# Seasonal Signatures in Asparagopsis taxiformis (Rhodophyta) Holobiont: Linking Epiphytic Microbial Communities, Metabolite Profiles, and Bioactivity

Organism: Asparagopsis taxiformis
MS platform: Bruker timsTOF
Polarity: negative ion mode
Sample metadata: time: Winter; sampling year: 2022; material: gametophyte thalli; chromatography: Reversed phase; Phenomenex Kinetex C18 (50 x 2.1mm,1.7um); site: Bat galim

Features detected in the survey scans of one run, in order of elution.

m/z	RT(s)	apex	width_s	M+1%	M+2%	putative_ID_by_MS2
748.9704	495	4.5e3	17	-	-
784.9471	495	4.3e3	16	-	-
205.1600	496	2.2e5	6	16	1
732.8952	496	6.0e3	13	-	-
253.2177	501	1.7e5	7	18	-
301.2176	501	6.9e3	6	-	-
433.3327	503	3.9e3	7	-	-
535.1699	504	5.4e3	8	26	35
281.2491	506	1.1e4	13	22	-
210.8874	506	3.9e3	10	-	-
431.6892	507	1.7e4	7	-	-
429.6911	507	1.2e4	6	-	-
433.6869	507	1.1e4	7	-	-
635.2816	507	4.3e3	8	34	-
320.8960	509	6.4e3	13	-	-
528.7170	509	5.1e3	6	-	-
952.7775	509	5.0e3	14	25	105
241.2176	510	1.9e5	7	16	2
872.8515	510	3.7e4	12	23	5
764.9206	510	1.1e4	7	20	29
800.8979	510	9.2e3	9	26	64
526.7189	510	4.6e3	6	-	-
846.8448	510	3.9e3	18	-	-
908.8281	512	2.0e4	14	26	36
414.9064	512	1.3e4	6	-	-
1000.7640	512	8.0e3	14	28	-
932.8721	512	6.7e3	12	-	-
353.3063	513	2.1e4	7	24	-
918.8570	513	5.6e3	13	31	-
279.2333	515	3.2e4	6	20	-
301.2177	519	2.1e4	13	26	-
429.2476	519	3.8e3	54	36	-
484.3054	520	1.0e4	5	26	-
509.5993	520	5.2e3	5	-	-
511.5977	520	4.6e3	5	-	-
465.3060	522	6.3e3	6	-	-
307.1958	525	4.0e3	32	-	-
352.3225	527	1.5e4	5	26	-	C22H42NO2-
412.3436	527	1.0e4	5	32	-
267.2333	528	3.6e4	11	21	-
351.2908	528	8.9e3	7	-	-
534.3028	528	6.7e3	6	-	-
866.8401	529	5.8e3	11	-	-
341.2699	529	4.3e3	6	-	-
372.9634	531	2.7e4	6	-	-
370.9652	531	1.6e4	6	-	-
403.3583	531	1.6e4	6	-	-
457.3321	531	1.5e4	7	-	-
374.9615	531	1.4e4	4	-	-
385.3476	531	1.2e4	7	32	-
429.3379	531	1.2e4	7	32	-
350.3065	531	7.3e3	11	26	-
428.3387	531	5.0e3	11	-	-
116.9286	535	2.8e4	124	-	-
764.9207	535	1.5e4	14	22	36
856.8566	535	8.3e3	14	25	-
691.2870	535	6.1e3	34	-	-
186.9261	535	5.4e3	14	-	-
791.9393	535	4.3e3	13	-	-
808.8703	535	3.9e3	14	-	-
126.9051	537	1.2e6	199	-	-
728.9441	537	2.0e4	12	24	-
774.9495	537	6.9e3	12	22	-
810.8685	537	3.8e3	13	-	-
255.2332	539	9.2e6	7	17	2
585.5283	539	5.1e4	9	47	12
345.0722	539	2.9e4	9	15	-
533.4551	539	2.9e4	6	-	-	C32H62NaO4-
420.9492	539	2.2e4	6	-	-
418.9516	539	2.0e4	6	-	-
295.2257	539	1.5e4	9	14	-
323.2207	539	1.2e4	10	-	-
255.7125	539	1.2e4	6	-	-
337.2362	539	9.8e3	7	-	-
663.5050	539	9.1e3	7	47	-
255.5902	539	7.4e3	6	-	-
313.1915	539	7.0e3	7	-	-
561.4378	539	6.6e3	7	50	-
676.2708	539	5.7e3	35	33	-
255.8954	539	4.6e3	7	-	-
373.2026	539	4.6e3	7	-	-
405.1274	539	4.1e3	7	-	-
485.3484	540	1.0e4	7	-	-
729.6259	540	5.9e3	9	61	-
658.2775	542	1.7e4	18	29	-
690.2836	544	1.9e4	38	-	-
672.2929	544	1.2e4	18	33	-
303.2333	548	4.4e4	8	20	-
355.2856	548	4.3e3	8	-	-
331.0568	550	8.8e3	7	-	-
281.2490	552	1.2e6	7	20	2
611.5437	552	1.3e4	11	52	-
349.2358	552	5.6e3	9	-	-
321.2417	552	4.7e3	7	-	-
295.2647	554	1.4e4	9	23	-
172.9105	555	3.1e4	51	-	-
467.2868	555	2.3e4	59	33	-
730.9603	555	1.3e4	10	25	-
766.9362	555	1.0e4	12	-	-
858.8723	555	5.7e3	12	25	-
776.9654	555	4.8e3	10	-	-
516.2881	555	4.7e3	26	-	-
695.3123	557	7.8e4	7	37	-
499.3644	557	4.7e4	7	30	-	C28H51O7-
681.2967	557	4.0e4	7	38	-
700.3243	557	3.3e4	24	32	6
288.7788	557	1.2e4	18	-	-
890.8177	557	8.1e3	10	33	38
680.3177	557	5.6e3	24	-	-
926.7951	557	4.5e3	12	-	-
290.7754	557	3.9e3	13	-	-
686.3087	559	5.3e4	26	30	-
355.2491	561	4.3e3	6	-	-
334.7261	562	3.9e3	25	-	-
307.2647	563	2.5e4	12	20	-
494.2488	563	1.1e4	6	-	-
525.3798	563	9.9e3	7	33	-
486.2177	563	9.7e3	6	-	-
496.2476	563	9.6e3	6	-	-
510.2628	563	8.9e3	6	29	-
484.2197	563	7.6e3	6	-	-
508.2643	563	6.9e3	6	-	-
480.2348	563	4.6e3	6	-	-
332.7281	563	3.7e3	29	-	-
516.2111	565	6.3e3	6	-	-
407.2656	567	9.0e4	63	29	11
443.2423	567	3.1e4	44	31	47
269.2490	568	2.0e5	6	19	2
453.2711	569	2.6e4	36	34	-
479.3743	571	1.6e5	7	33	-
465.3588	571	4.7e4	7	30	-
323.2596	571	8.6e3	14	-	-
282.2803	571	5.3e3	12	-	-
242.1765	575	1.7e5	13	15	2	C13H24NO3-
658.2777	575	5.7e4	13	28	5
672.2935	575	3.2e4	13	30	6
470.9691	575	1.5e4	11	17	-
765.4825	575	4.4e3	8	-	-
488.2576	575	4.0e3	11	-	-
638.2718	575	4.0e3	9	-	-
652.2873	577	6.2e3	13	38	-
403.2645	579	1.6e4	5	-	-
328.2861	579	4.8e3	10	-	-
157.1236	581	9.3e4	13	9	-
854.8407	581	1.4e4	9	-	-
188.9058	581	8.4e3	15	-	-
720.2947	581	7.7e3	10	32	-
890.8179	581	7.3e3	7	-	-
134.8947	581	7.0e3	71	-	-
982.7534	581	5.1e3	9	-	-
295.2647	584	1.4e5	14	23	2
118.9183	584	4.1e3	81	-	-
513.3790	587	5.2e3	8	-	-
369.3011	588	7.2e3	10	-	-
527.3950	590	1.2e4	7	-	-
282.2804	590	4.0e3	12	-	-
339.3271	592	1.8e4	11	22	-
658.2770	594	1.3e5	9	29	4
672.2928	594	5.3e4	9	31	6
488.2569	594	1.2e4	9	28	-
612.2717	594	9.0e3	9	28	-
473.2825	594	6.3e3	27	-	-
496.2817	594	6.3e3	16	29	-
405.0367	594	6.0e3	12	-	-
448.2441	594	5.3e3	9	-	-
686.3084	596	2.2e5	16	30	6
700.3240	596	8.2e4	16	30	5
417.3223	596	2.9e4	7	30	-
403.3066	596	1.2e4	7	-	-
391.0212	596	8.0e3	13	-	-
476.2762	596	6.2e3	16	27	-
313.2946	596	5.3e3	18	-	-
556.3009	596	4.4e3	16	42	-
648.2481	596	3.9e3	9	-	-
666.3023	596	3.8e3	14	-	-
283.2644	598	2.9e6	7	18	2
613.5595	598	4.8e4	7	45	-
516.2878	598	1.3e4	16	36	-
640.3031	598	1.0e4	16	34	-
676.2777	598	7.7e3	14	33	34
351.2518	598	7.4e3	7	-	-
757.6557	598	6.8e3	7	-	-
332.2965	598	6.1e3	14	-	-
924.5739	598	4.7e3	7	-	-
341.2231	598	4.3e3	7	-	-
441.2631	598	4.2e3	61	40	-
365.2653	598	4.0e3	51	-	-
581.4057	599	3.3e4	7	35	-
365.3426	601	2.3e4	12	29	-
383.3167	603	4.2e3	12	-	-
309.2802	604	8.1e4	7	23	-
527.3958	604	2.0e4	7	33	-	C30H55O7-
405.2865	604	5.4e3	78	34	-
445.3685	608	3.2e4	11	32	-
165.0408	608	7.8e3	9	-	-
239.0601	608	7.8e3	7	-	-
935.5945	608	5.9e3	13	56	-
313.0788	610	1.6e4	7	-	-
451.2934	610	9.5e3	117	35	-
949.6103	610	5.6e3	13	56	-
